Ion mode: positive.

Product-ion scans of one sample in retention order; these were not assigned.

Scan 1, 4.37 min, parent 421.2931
(109.0658 | 17) (145.0994 | 23) (151.0752 | 29) (183.1078 | 20) (229.1052 | 22) (269.1634 | 19) (305.1682 | 17) (361.2351 | 46) (364.0715 | 20) (401.2274 | 27) (401.2669 | 26) (402.2391 | 18) (403.2311 | 33) (403.2818 | 57) (404.2918 | 30) (419.2408 | 416) (419.2777 | 397) (421.2914 | 1000)

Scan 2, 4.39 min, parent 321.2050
(91.0531 | 101) (93.0715 | 63) (99.0777 | 63) (109.1068 | 70) (131.0824 | 99) (177.1640 | 63) (191.0187 | 67) (191.1058 | 74) (211.1035 | 78) (212.1001 | 82) (215.0874 | 63) (234.1473 | 65) (235.0706 | 69) (275.1668 | 63) (303.1977 | 80) (319.1470 | 76) (319.1890 | 177) (321.2039 | 1000)

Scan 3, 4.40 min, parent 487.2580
(83.0544 | 97) (99.0426 | 153) (107.0864 | 139) (135.1182 | 109) (151.1138 | 145) (161.0943 | 180) (167.1028 | 111) (171.1008 | 148) (227.1268 | 1000) (228.1300 | 212) (245.1373 | 386) (299.1507 | 351) (300.1568 | 162) (369.2372 | 104) (469.2430 | 825) (470.2490 | 168) (485.2393 | 189) (487.2515 | 138)

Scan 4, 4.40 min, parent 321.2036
(95.0491 | 68) (95.0809 | 81) (111.0726 | 75) (123.1158 | 90) (133.1037 | 101) (135.1233 | 73) (161.0989 | 99) (171.0880 | 86) (201.1267 | 75) (210.1017 | 130) (211.0863 | 79) (249.1060 | 70) (258.2005 | 81) (301.2140 | 97) (303.2184 | 84) (310.6772 | 77) (319.1874 | 275) (321.2034 | 1000)

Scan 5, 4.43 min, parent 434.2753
(109.0629 | 215) (125.0960 | 313) (151.0842 | 176) (165.0848 | 335) (227.1284 | 528) (229.1446 | 1000) (245.1384 | 463) (246.1473 | 189) (319.1920 | 592) (320.1887 | 236) (335.1804 | 339) (377.2310 | 202) (399.2373 | 979) (400.2403 | 309) (414.2647 | 197) (415.2760 | 189) (417.2657 | 601) (432.2439 | 597)

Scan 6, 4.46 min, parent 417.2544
(97.1027 | 106) (109.0989 | 125) (125.0958 | 228) (155.1090 | 181) (171.1013 | 135) (189.1130 | 116) (211.1308 | 146) (227.1287 | 803) (228.1342 | 94) (229.1448 | 669) (230.1455 | 86) (245.1405 | 649) (361.2332 | 203) (399.2358 | 1000) (400.2424 | 271) (401.2441 | 94) (415.2346 | 275) (417.2598 | 588)

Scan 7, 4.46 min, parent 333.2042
(81.0629 | 92) (105.0295 | 84) (113.0913 | 73) (139.0330 | 84) (152.1149 | 76) (161.1001 | 82) (191.0848 | 92) (199.1563 | 79) (231.1516 | 84) (237.1060 | 109) (238.1224 | 90) (260.0567 | 92) (274.0317 | 79) (287.1179 | 95) (293.1465 | 87) (318.1443 | 73) (331.1886 | 367) (333.2035 | 1000)

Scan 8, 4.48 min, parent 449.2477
(81.0713 | 80) (149.1094 | 54) (163.1114 | 55) (165.0903 | 52) (207.0609 | 54) (241.1512 | 63) (245.1455 | 62) (261.1454 | 136) (263.1499 | 100) (289.1360 | 52) (290.1433 | 52) (293.1707 | 76) (296.1561 | 51) (320.9395 | 54) (351.2119 | 58) (447.2352 | 290) (447.2715 | 335) (449.2512 | 1000)

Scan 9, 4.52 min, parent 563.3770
(199.0983 | 18) (213.1123 | 20) (279.1551 | 13) (309.1672 | 13) (335.2236 | 13) (371.1502 | 12) (373.1877 | 15) (447.2733 | 20) (448.2712 | 22) (449.2835 | 18) (521.2577 | 18) (525.2768 | 13) (526.3914 | 13) (545.3591 | 20) (560.3349 | 13) (561.2664 | 24) (561.3345 | 198) (563.3737 | 1000)

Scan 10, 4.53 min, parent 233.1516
(81.0703 | 70) (100.9952 | 56) (109.0648 | 126) (135.1196 | 73) (148.0434 | 70) (157.0695 | 76) (159.1185 | 59) (172.0719 | 97) (173.1434 | 62) (177.0104 | 62) (177.1071 | 85) (181.1268 | 50) (182.0163 | 97) (184.0940 | 53) (187.1573 | 85) (193.9944 | 56) (205.1580 | 76) (233.1542 | 1000)

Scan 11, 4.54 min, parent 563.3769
(163.0773 | 10) (177.0551 | 10) (193.1207 | 11) (227.1267 | 23) (251.1189 | 13) (363.2144 | 17) (369.1979 | 13) (387.1915 | 13) (401.2216 | 25) (447.2800 | 12) (449.2938 | 10) (487.3181 | 10) (505.3137 | 14) (543.2781 | 14) (543.3053 | 12) (560.3280 | 17) (561.3412 | 128) (563.3730 | 1000)

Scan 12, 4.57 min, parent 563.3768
(135.0789 | 14) (189.1188 | 18) (227.1272 | 43) (249.1442 | 13) (263.1361 | 14) (349.2012 | 14) (371.2470 | 12) (373.1862 | 35) (397.2260 | 26) (415.2341 | 36) (445.2513 | 19) (447.2678 | 34) (459.2722 | 12) (525.2635 | 14) (543.2836 | 21) (560.3292 | 34) (561.3411 | 223) (563.3734 | 1000)

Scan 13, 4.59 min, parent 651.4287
(163.1106 | 74) (227.1288 | 123) (235.1708 | 67) (240.2347 | 83) (293.2070 | 69) (378.6954 | 66) (415.2299 | 104) (443.2762 | 96) (453.2464 | 66) (497.2949 | 70) (613.3544 | 73) (615.3514 | 71) (631.3873 | 73) (648.3726 | 133) (648.4190 | 85) (649.3486 | 217) (649.4113 | 166) (651.4274 | 1000)

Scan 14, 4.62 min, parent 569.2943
(101.0587 | 74) (143.1110 | 60) (153.0890 | 69) (159.1203 | 58) (167.1018 | 48) (227.1282 | 92) (253.1965 | 47) (353.2329 | 51) (359.2110 | 50) (381.1848 | 52) (385.2102 | 48) (395.2012 | 80) (401.2362 | 49) (409.1761 | 48) (409.2188 | 93) (566.3793 | 345) (567.3245 | 221) (569.2932 | 1000)

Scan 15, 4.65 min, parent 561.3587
(95.0846 | 202) (97.1032 | 206) (123.0823 | 254) (143.1029 | 216) (149.0955 | 286) (155.1123 | 240) (207.1399 | 233) (217.1357 | 206) (227.1288 | 432) (267.1478 | 299) (279.1548 | 213) (319.1836 | 265) (363.2110 | 303) (371.2129 | 258) (413.2120 | 230) (447.2753 | 930) (541.3023 | 324) (559.3234 | 1000)

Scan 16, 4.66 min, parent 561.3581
(125.0937 | 55) (133.0990 | 74) (179.1062 | 50) (245.1384 | 56) (335.2176 | 64) (355.2108 | 59) (363.2254 | 63) (399.1980 | 59) (419.2487 | 57) (465.2839 | 60) (503.2957 | 50) (505.3055 | 51) (541.3013 | 134) (543.3358 | 61) (558.3198 | 59) (559.3243 | 445) (559.3777 | 55) (561.3521 | 1000)

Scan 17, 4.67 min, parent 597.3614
(109.1015 | 72) (111.0820 | 42) (183.1032 | 43) (265.1404 | 40) (316.1639 | 50) (379.2114 | 61) (387.2413 | 50) (409.2579 | 62) (421.2217 | 42) (423.2342 | 53) (551.3002 | 47) (561.3885 | 46) (594.3072 | 82) (594.3821 | 44) (595.2795 | 177) (595.3423 | 679) (595.4047 | 50) (597.3599 | 1000)

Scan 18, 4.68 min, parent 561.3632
(85.0609 | 41) (109.0627 | 84) (143.1044 | 63) (204.1070 | 45) (245.1363 | 59) (251.1726 | 40) (319.2194 | 65) (335.1772 | 46) (370.2708 | 40) (371.2305 | 41) (391.2459 | 40) (413.2097 | 41) (447.2693 | 138) (503.3114 | 40) (527.3666 | 49) (541.2970 | 75) (559.3228 | 360) (561.3564 | 1000)

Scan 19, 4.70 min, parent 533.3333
(83.0831 | 211) (125.0975 | 333) (179.1021 | 209) (184.0746 | 527) (189.1099 | 286) (211.1347 | 221) (227.1275 | 311) (345.2267 | 368) (355.2089 | 383) (359.2465 | 269) (373.2230 | 1000) (374.2323 | 279) (387.2363 | 540) (515.3192 | 699) (517.3021 | 216) (518.3253 | 612) (531.3028 | 662) (531.3646 | 522)

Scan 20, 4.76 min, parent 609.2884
(143.1045 | 39) (157.1037 | 46) (227.1279 | 41) (267.1613 | 40) (388.2417 | 38) (391.2043 | 38) (417.2578 | 42) (420.2390 | 55) (421.2123 | 59) (423.1944 | 38) (591.3608 | 44) (593.3549 | 53) (605.4033 | 44) (606.3369 | 116) (606.4039 | 108) (607.3467 | 321) (607.4055 | 110) (609.2898 | 1000)

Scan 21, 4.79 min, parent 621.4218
(227.1285 | 96) (245.9366 | 57) (289.9440 | 143) (329.9595 | 74) (331.9527 | 101) (393.9679 | 149) (413.9742 | 71) (435.1963 | 60) (455.9864 | 77) (475.9934 | 97) (477.9910 | 153) (540.0045 | 422) (541.0010 | 56) (558.0128 | 162) (618.3713 | 88) (619.3125 | 79) (619.3809 | 359) (621.4144 | 1000)

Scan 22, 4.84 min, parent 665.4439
(125.0954 | 26) (167.1051 | 31) (183.1000 | 33) (189.1138 | 24) (217.1196 | 25) (251.1225 | 47) (265.1477 | 32) (319.2206 | 26) (333.2083 | 22) (334.1976 | 30) (335.2131 | 29) (363.1949 | 22) (377.2346 | 23) (475.2598 | 29) (599.3564 | 24) (662.3828 | 24) (663.4081 | 137) (665.4422 | 1000)

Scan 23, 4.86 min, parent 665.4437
(125.0935 | 30) (227.1260 | 36) (237.1196 | 33) (251.1281 | 30) (295.1650 | 30) (333.1988 | 38) (397.2293 | 43) (461.2166 | 29) (627.3417 | 34) (645.3447 | 29) (661.3958 | 31) (662.3561 | 50) (662.3835 | 47) (662.4246 | 44) (663.3387 | 84) (663.3740 | 86) (663.4141 | 136) (665.4421 | 1000)

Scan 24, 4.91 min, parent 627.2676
(125.0952 | 239) (213.1122 | 237) (214.1182 | 170) (227.0615 | 285) (227.1277 | 391) (231.0568 | 168) (243.1010 | 141) (245.0704 | 271) (263.0806 | 202) (437.2628 | 210) (438.2191 | 221) (611.3349 | 234) (623.3013 | 170) (624.0394 | 356) (624.3101 | 630) (624.4261 | 173) (625.3178 | 758) (627.2701 | 1000)

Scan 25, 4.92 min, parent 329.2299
(125.1221 | 70) (141.1259 | 83) (185.0559 | 59) (193.0441 | 61) (193.1631 | 66) (219.1745 | 57) (228.0999 | 59) (240.1125 | 68) (251.0819 | 55) (258.2076 | 55) (269.2293 | 61) (275.2015 | 79) (283.1741 | 62) (287.6812 | 70) (293.2288 | 62) (307.1773 | 57) (311.2246 | 73) (329.2298 | 1000)

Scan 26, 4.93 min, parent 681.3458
(121.1019 | 104) (153.0900 | 125) (163.1606 | 120) (165.1291 | 102) (167.1062 | 98) (213.1093 | 104) (236.1033 | 88) (257.1972 | 120) (263.0832 | 88) (437.2193 | 136) (473.2808 | 98) (493.2337 | 104) (615.3601 | 122) (678.3951 | 240) (679.2873 | 120) (679.3256 | 340) (679.4286 | 333) (681.3466 | 1000)

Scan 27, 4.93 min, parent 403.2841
(97.0627 | 48) (139.1231 | 38) (197.0801 | 46) (232.1494 | 43) (235.1248 | 48) (259.1407 | 47) (267.9028 | 40) (282.2766 | 56) (339.2405 | 46) (343.2213 | 62) (345.2399 | 89) (346.2618 | 42) (347.2461 | 40) (383.2110 | 39) (401.2237 | 229) (401.2682 | 243) (401.2996 | 77) (403.2812 | 1000)

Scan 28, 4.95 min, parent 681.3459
(175.1126 | 53) (184.0749 | 59) (189.1109 | 60) (227.1321 | 55) (235.1561 | 59) (257.1893 | 63) (305.1505 | 54) (415.2300 | 94) (437.2130 | 70) (493.2433 | 63) (661.3309 | 65) (678.3152 | 63) (678.3583 | 56) (678.4490 | 85) (679.3311 | 133) (679.3914 | 133) (679.4232 | 132) (681.3440 | 1000)

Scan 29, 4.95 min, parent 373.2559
(109.1013 | 49) (111.0812 | 44) (163.1194 | 53) (188.0803 | 46) (230.1117 | 46) (245.1492 | 43) (247.1715 | 87) (261.1524 | 102) (264.1349 | 54) (267.1366 | 44) (272.1589 | 64) (285.1740 | 49) (306.1483 | 61) (313.1857 | 44) (337.2348 | 69) (347.0066 | 49) (357.2220 | 82) (373.2561 | 1000)

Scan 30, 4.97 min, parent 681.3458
(125.0971 | 176) (171.0938 | 90) (227.1269 | 109) (263.0842 | 122) (369.2183 | 94) (373.2407 | 111) (393.2141 | 88) (397.2184 | 99) (423.3202 | 105) (491.2713 | 90) (493.2416 | 171) (625.4157 | 96) (664.3751 | 105) (678.3459 | 96) (678.3918 | 210) (679.3353 | 396) (679.4286 | 598) (681.3459 | 1000)

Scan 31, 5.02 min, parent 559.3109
(97.0669 | 226) (141.0946 | 248) (171.1035 | 263) (213.1102 | 395) (227.1284 | 1000) (227.1582 | 226) (245.1352 | 297) (259.1332 | 233) (367.2559 | 237) (369.1977 | 282) (371.2103 | 342) (377.1981 | 226) (385.2232 | 361) (387.1817 | 263) (445.2493 | 229) (541.3041 | 522) (557.2780 | 267) (557.3154 | 361)

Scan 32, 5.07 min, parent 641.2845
(157.0866 | 105) (227.1273 | 473) (245.0731 | 171) (263.0832 | 183) (301.0956 | 112) (383.1843 | 81) (397.2264 | 81) (401.2191 | 97) (453.1795 | 250) (455.2370 | 90) (469.2440 | 90) (471.1934 | 249) (607.2847 | 91) (625.3184 | 125) (638.3904 | 86) (639.3337 | 540) (639.3899 | 121) (641.2878 | 1000)

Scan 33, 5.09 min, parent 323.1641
(133.0680 | 210) (147.0830 | 233) (151.0753 | 398) (161.0571 | 231) (175.0744 | 179) (176.0829 | 614) (191.1115 | 150) (201.0961 | 196) (227.0556 | 216) (245.0425 | 124) (245.0708 | 291) (245.0974 | 133) (263.0814 | 300) (281.1205 | 225) (291.1900 | 138) (292.1375 | 179) (321.2030 | 680) (323.1627 | 1000)

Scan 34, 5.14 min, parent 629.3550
(121.1027 | 176) (125.0963 | 442) (133.0995 | 162) (189.1094 | 402) (227.1253 | 561) (245.1389 | 327) (299.1463 | 318) (301.1548 | 179) (369.2269 | 434) (370.2324 | 234) (387.2358 | 569) (441.2516 | 462) (469.2360 | 347) (611.3385 | 1000) (612.3490 | 442) (626.3253 | 425) (627.2879 | 188) (627.3469 | 419)

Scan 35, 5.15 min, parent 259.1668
(86.1040 | 61) (156.1169 | 51) (171.1176 | 72) (181.1562 | 45) (191.0975 | 88) (211.0733 | 43) (239.0584 | 43) (241.1528 | 90) (242.1584 | 82) (251.1457 | 66) (255.0787 | 59) (259.1680 | 1000)

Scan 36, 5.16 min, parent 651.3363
(133.0989 | 95) (153.0881 | 68) (163.1101 | 68) (184.0711 | 111) (227.1245 | 160) (335.1943 | 126) (335.2209 | 157) (336.2236 | 102) (337.2368 | 70) (350.2079 | 92) (365.2178 | 70) (441.2474 | 75) (491.3010 | 77) (525.3129 | 92) (631.4284 | 70) (649.3527 | 602) (649.4345 | 223) (651.3395 | 1000)

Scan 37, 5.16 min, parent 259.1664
(95.0868 | 36) (125.0971 | 50) (137.0382 | 47) (159.1177 | 37) (164.0426 | 32) (171.1135 | 36) (173.1228 | 43) (175.1563 | 39) (179.0883 | 40) (214.1030 | 36) (232.0003 | 34) (238.1015 | 43) (240.2292 | 56) (243.1906 | 60) (247.1070 | 40) (247.1423 | 53) (255.1223 | 33) (259.1654 | 1000)

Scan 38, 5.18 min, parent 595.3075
(101.0615 | 34) (123.1167 | 40) (141.0896 | 25) (211.0961 | 39) (227.1255 | 28) (247.1232 | 35) (335.2205 | 25) (387.2352 | 43) (407.2076 | 70) (411.2442 | 55) (421.2159 | 28) (437.2157 | 25) (536.2554 | 26) (579.3542 | 48) (592.3250 | 34) (592.3847 | 55) (593.3279 | 183) (595.3088 | 1000)

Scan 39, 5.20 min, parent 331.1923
(83.0836 | 44) (98.0975 | 41) (125.0987 | 62) (139.0522 | 48) (147.0213 | 54) (159.1169 | 41) (166.1440 | 55) (167.0844 | 54) (173.1124 | 67) (188.0763 | 44) (197.0990 | 48) (237.0299 | 62) (261.8743 | 44) (277.2170 | 65) (294.2731 | 68) (312.2517 | 54) (329.1706 | 117) (331.1884 | 1000)

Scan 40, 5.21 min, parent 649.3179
(125.0983 | 121) (139.1094 | 62) (145.1051 | 74) (167.0991 | 61) (175.1111 | 66) (193.1140 | 55) (209.1476 | 57) (331.1824 | 68) (335.2198 | 234) (437.2127 | 60) (437.2543 | 56) (489.2654 | 65) (611.4089 | 59) (646.3800 | 73) (646.4166 | 85) (647.3061 | 175) (647.3763 | 203) (649.3183 | 1000)

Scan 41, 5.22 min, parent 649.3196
(105.0697 | 44) (161.1027 | 50) (227.1283 | 65) (235.0929 | 56) (335.2156 | 109) (337.2339 | 52) (367.2016 | 44) (399.2985 | 39) (407.2108 | 43) (423.1982 | 53) (437.2173 | 42) (475.2346 | 76) (611.3294 | 39) (646.4018 | 109) (647.3010 | 87) (647.4014 | 166) (647.4637 | 51) (649.3189 | 1000)

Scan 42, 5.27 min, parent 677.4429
(109.1021 | 54) (133.0991 | 63) (184.0731 | 121) (225.1090 | 60) (227.1326 | 110) (291.2030 | 53) (371.2352 | 54) (487.2972 | 54) (487.3564 | 59) (491.2307 | 126) (591.3610 | 52) (639.4062 | 71) (640.3498 | 52) (674.3461 | 64) (675.3765 | 196) (675.4139 | 217) (675.4666 | 58) (677.4446 | 1000)

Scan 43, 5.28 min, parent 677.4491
(151.1104 | 48) (159.1185 | 78) (184.0749 | 121) (191.1120 | 40) (207.0995 | 43) (209.1181 | 41) (271.2282 | 41) (283.1491 | 50) (491.2229 | 76) (603.3145 | 47) (640.4140 | 40) (643.3859 | 40) (657.4299 | 57) (661.3828 | 46) (674.3698 | 48) (675.3138 | 64) (675.3677 | 151) (677.4443 | 1000)

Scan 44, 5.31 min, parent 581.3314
(101.0592 | 130) (143.1001 | 49) (155.1063 | 44) (173.1314 | 53) (183.0983 | 46) (183.1187 | 38) (191.1016 | 50) (193.1246 | 37) (235.1783 | 45) (257.1796 | 40) (393.2218 | 73) (409.2354 | 48) (421.2177 | 44) (439.2374 | 50) (563.3631 | 49) (578.3432 | 60) (579.3478 | 261) (581.3284 | 1000)

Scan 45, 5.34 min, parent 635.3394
(125.0955 | 62) (139.0768 | 62) (185.0967 | 56) (199.1539 | 61) (227.1320 | 69) (249.1096 | 123) (317.2185 | 61) (319.2254 | 64) (423.3214 | 57) (447.2622 | 64) (475.2302 | 77) (600.4041 | 61) (621.4006 | 75) (632.3394 | 90) (632.4213 | 62) (633.3551 | 170) (633.4528 | 61) (635.3427 | 1000)

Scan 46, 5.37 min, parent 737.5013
(125.0983 | 20) (155.1074 | 14) (157.1022 | 14) (184.0735 | 24) (245.1398 | 21) (335.1869 | 15) (349.1958 | 30) (391.2512 | 21) (411.2321 | 16) (412.2418 | 26) (551.3259 | 19) (599.2972 | 19) (609.3548 | 19) (733.4998 | 15) (734.3787 | 21) (734.4474 | 34) (735.4183 | 43) (737.5021 | 1000)

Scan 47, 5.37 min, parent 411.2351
(111.1137 | 58) (127.0731 | 68) (131.0731 | 58) (159.1149 | 76) (160.1207 | 60) (162.1304 | 60) (183.1146 | 62) (203.1102 | 70) (225.1517 | 90) (231.1720 | 64) (267.1890 | 58) (276.9965 | 128) (280.2138 | 68) (350.2794 | 66) (388.1596 | 82) (409.2207 | 68) (409.3053 | 84) (411.2320 | 1000)

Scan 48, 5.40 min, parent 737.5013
(117.0923 | 10) (181.0863 | 7) (184.0704 | 13) (227.1115 | 7) (228.1333 | 10) (245.0709 | 9) (293.1782 | 7) (335.1807 | 7) (353.2323 | 8) (377.2263 | 8) (403.2390 | 7) (408.2383 | 7) (547.2847 | 8) (734.5480 | 8) (735.3566 | 10) (735.4243 | 23) (735.4876 | 20) (737.5032 | 1000)

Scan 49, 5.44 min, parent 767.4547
(121.1026 | 39) (161.0966 | 37) (184.0804 | 36) (185.1422 | 39) (191.1067 | 37) (193.1256 | 38) (227.1281 | 53) (228.1302 | 51) (336.2304 | 40) (437.2162 | 74) (448.2550 | 47) (579.3433 | 73) (750.4597 | 50) (763.4369 | 53) (764.4302 | 79) (765.3679 | 82) (765.4360 | 193) (767.4553 | 1000)

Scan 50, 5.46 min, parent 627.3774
(125.0988 | 349) (227.1250 | 1000) (315.1942 | 446) (370.2593 | 154) (397.2279 | 173) (415.2323 | 500) (416.2413 | 160) (421.2679 | 234) (439.2665 | 503) (440.2706 | 340) (542.0197 | 163) (609.3645 | 208) (610.3674 | 160) (611.3452 | 179) (623.3345 | 186) (624.0380 | 814) (624.3438 | 840) (625.3282 | 689)

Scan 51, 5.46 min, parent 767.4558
(179.1073 | 60) (209.1116 | 40) (227.1284 | 60) (295.1404 | 42) (325.1897 | 43) (333.2052 | 60) (353.2303 | 64) (379.3024 | 59) (415.2331 | 74) (437.2069 | 73) (438.2314 | 45) (459.1542 | 51) (521.3547 | 41) (735.3864 | 44) (763.4026 | 89) (764.4319 | 101) (765.4569 | 174) (767.4542 | 1000)

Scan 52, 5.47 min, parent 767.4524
(239.1631 | 51) (287.1434 | 48) (315.1961 | 83) (323.1812 | 53) (334.1771 | 53) (349.1713 | 49) (351.2424 | 61) (387.2271 | 44) (401.2706 | 51) (419.2408 | 43) (429.1817 | 44) (437.2213 | 50) (455.2269 | 43) (487.2277 | 51) (579.3502 | 126) (763.5095 | 56) (765.4379 | 297) (767.4583 | 1000)

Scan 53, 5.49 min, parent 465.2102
(93.0685 | 106) (115.0789 | 96) (121.1041 | 136) (163.1109 | 124) (173.1337 | 106) (211.1300 | 96) (216.1814 | 104) (227.1682 | 99) (233.2003 | 101) (242.1985 | 119) (385.2932 | 1000) (419.1765 | 240) (437.1851 | 222) (449.2851 | 131) (460.1841 | 121) (462.2751 | 109) (462.3652 | 151) (463.2710 | 258)

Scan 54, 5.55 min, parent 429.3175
(84.0884 | 99) (91.0518 | 226) (131.0806 | 96) (159.1169 | 92) (173.1004 | 124) (173.1298 | 140) (245.1290 | 162) (261.1841 | 99) (265.1866 | 102) (315.1773 | 96) (331.1820 | 194) (355.2628 | 96) (383.4172 | 108) (426.2032 | 134) (427.2521 | 137) (427.3162 | 261) (427.3681 | 143) (429.3182 | 1000)

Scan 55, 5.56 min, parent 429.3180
(89.0599 | 89) (93.0714 | 92) (123.1172 | 103) (136.1280 | 97) (166.1256 | 103) (185.1410 | 92) (187.1144 | 149) (189.1292 | 95) (217.1559 | 117) (230.2072 | 112) (242.1955 | 103) (278.1282 | 92) (408.3345 | 92) (409.3816 | 115) (411.3715 | 129) (427.2429 | 106) (427.3012 | 155) (429.3162 | 1000)

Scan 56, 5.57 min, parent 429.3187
(91.0508 | 73) (95.0835 | 109) (97.1010 | 104) (123.1059 | 73) (135.1035 | 118) (143.1091 | 88) (145.1020 | 73) (159.1022 | 68) (171.1182 | 88) (195.1022 | 82) (201.1253 | 111) (267.1700 | 70) (297.1573 | 91) (311.2799 | 84) (399.3377 | 73) (427.2181 | 104) (427.2654 | 134) (429.3136 | 1000)

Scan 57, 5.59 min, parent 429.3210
(133.1010 | 63) (149.1276 | 54) (155.1487 | 83) (189.1207 | 65) (189.1598 | 94) (201.1337 | 58) (247.1497 | 60) (261.1736 | 69) (279.2245 | 60) (351.2488 | 69) (367.3047 | 60) (393.3437 | 63) (409.2844 | 67) (411.3303 | 79) (413.3078 | 61) (427.2773 | 102) (427.3646 | 69) (429.3204 | 1000)

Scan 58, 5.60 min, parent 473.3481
(117.0920 | 113) (121.1027 | 102) (135.1187 | 105) (137.0981 | 115) (145.1032 | 189) (171.1170 | 233) (173.0951 | 123) (201.1254 | 115) (233.1523 | 115) (289.2204 | 105) (411.2343 | 138) (426.2156 | 146) (453.2671 | 107) (453.3365 | 148) (455.3073 | 110) (459.2747 | 113) (470.3163 | 125) (473.3456 | 1000)

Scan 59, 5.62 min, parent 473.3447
(93.0698 | 180) (109.1015 | 102) (117.0874 | 104) (135.0818 | 99) (145.1013 | 194) (163.1495 | 92) (175.1362 | 162) (221.1592 | 115) (267.2089 | 92) (421.3178 | 113) (453.3333 | 143) (455.2998 | 90) (455.3528 | 136) (456.3564 | 90) (457.3243 | 85) (471.2759 | 90) (471.3453 | 222) (473.3462 | 1000)

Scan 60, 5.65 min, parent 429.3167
(95.0867 | 66) (117.0933 | 56) (129.0215 | 50) (135.0820 | 50) (137.1012 | 74) (141.0912 | 69) (177.1560 | 53) (185.0564 | 53) (198.1042 | 51) (253.2020 | 50) (279.1678 | 51) (348.1944 | 57) (393.3515 | 75) (411.3519 | 98) (425.3137 | 66) (427.2884 | 114) (427.3505 | 81) (429.3155 | 1000)
